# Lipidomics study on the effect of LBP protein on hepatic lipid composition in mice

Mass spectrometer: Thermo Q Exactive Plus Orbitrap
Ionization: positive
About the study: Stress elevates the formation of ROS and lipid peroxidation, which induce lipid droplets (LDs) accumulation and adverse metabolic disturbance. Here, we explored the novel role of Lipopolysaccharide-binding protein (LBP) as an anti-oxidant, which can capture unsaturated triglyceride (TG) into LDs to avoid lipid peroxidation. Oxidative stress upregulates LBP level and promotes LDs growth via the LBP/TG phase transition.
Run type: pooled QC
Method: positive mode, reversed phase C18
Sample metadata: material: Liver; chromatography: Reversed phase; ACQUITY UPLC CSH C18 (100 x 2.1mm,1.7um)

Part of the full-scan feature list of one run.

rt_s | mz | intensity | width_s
1253 | 869.6970 | 1.4e6 | 23
1253 | 943.7104 | 1.3e6 | 21
1255 | 898.7317 | 1.3e6 | 15
1255 | 923.7399 | 1.2e6 | 15
1257 | 768.5525 | 1.2e7 | 5
1257 | 764.5210 | 9.8e6 | 5
1257 | 734.5688 | 8.1e6 | 5
1257 | 813.6827 | 7.8e6 | 5
1257 | 792.5518 | 6.0e6 | 5
1257 | 756.5534 | 4.5e6 | 5
1257 | 815.6968 | 4.2e6 | 5
1257 | 787.6644 | 4.2e6 | 5
1257 | 832.5834 | 3.9e6 | 5
1257 | 740.5219 | 3.7e6 | 4
1257 | 780.5517 | 3.6e6 | 5
1257 | 744.5530 | 3.3e6 | 5
1257 | 703.5745 | 2.5e6 | 7
1257 | 716.5217 | 2.5e6 | 5
1257 | 904.7540 | 2.3e6 | 21
1257 | 774.5631 | 2.2e6 | 7
1257 | 634.5404 | 2.1e6 | 6
1257 | 636.5561 | 2.1e6 | 6
1257 | 772.5476 | 2.0e6 | 7
1257 | 496.3387 | 2.0e6 | 5
1257 | 804.5514 | 1.9e6 | 5
1257 | 801.6829 | 1.9e6 | 5
1257 | 788.5448 | 1.8e6 | 5
1257 | 930.7708 | 1.7e6 | 6
1257 | 790.5324 | 1.7e6 | 5
1257 | 742.5369 | 1.6e6 | 5
1257 | 732.5526 | 1.6e6 | 5
1257 | 830.5643 | 1.5e6 | 7
1257 | 890.7741 | 1.5e6 | 6
1257 | 772.5824 | 1.4e6 | 5
1257 | 828.5453 | 1.4e6 | 8
1257 | 796.5834 | 1.3e6 | 4
1257 | 916.7901 | 1.3e6 | 5
1257 | 888.7583 | 1.2e6 | 5
1257 | 816.5741 | 1.1e6 | 8
1257 | 798.5622 | 1.1e6 | 8
1257 | 800.5769 | 1.1e6 | 7
1257 | 524.3706 | 1.1e6 | 5
1257 | 822.5621 | 1.0e6 | 7
1257 | 731.6057 | 9.7e5 | 7
1257 | 856.5710 | 9.6e5 | 11
1257 | 904.5886 | 8.8e5 | 8
1257 | 608.3905 | 8.6e5 | 7
1257 | 811.6656 | 8.5e5 | 7
1257 | 627.5348 | 8.4e5 | 5
1259 | 933.7918 | 1.1e6 | 5
1259 | 648.6285 | 1.1e6 | 12
1261 | 896.7160 | 2.4e6 | 23
1261 | 897.7255 | 2.4e6 | 44
1261 | 894.7008 | 1.8e6 | 21
1265 | 932.7867 | 1.3e6 | 8
1275 | 269.2258 | 8.7e5 | 5
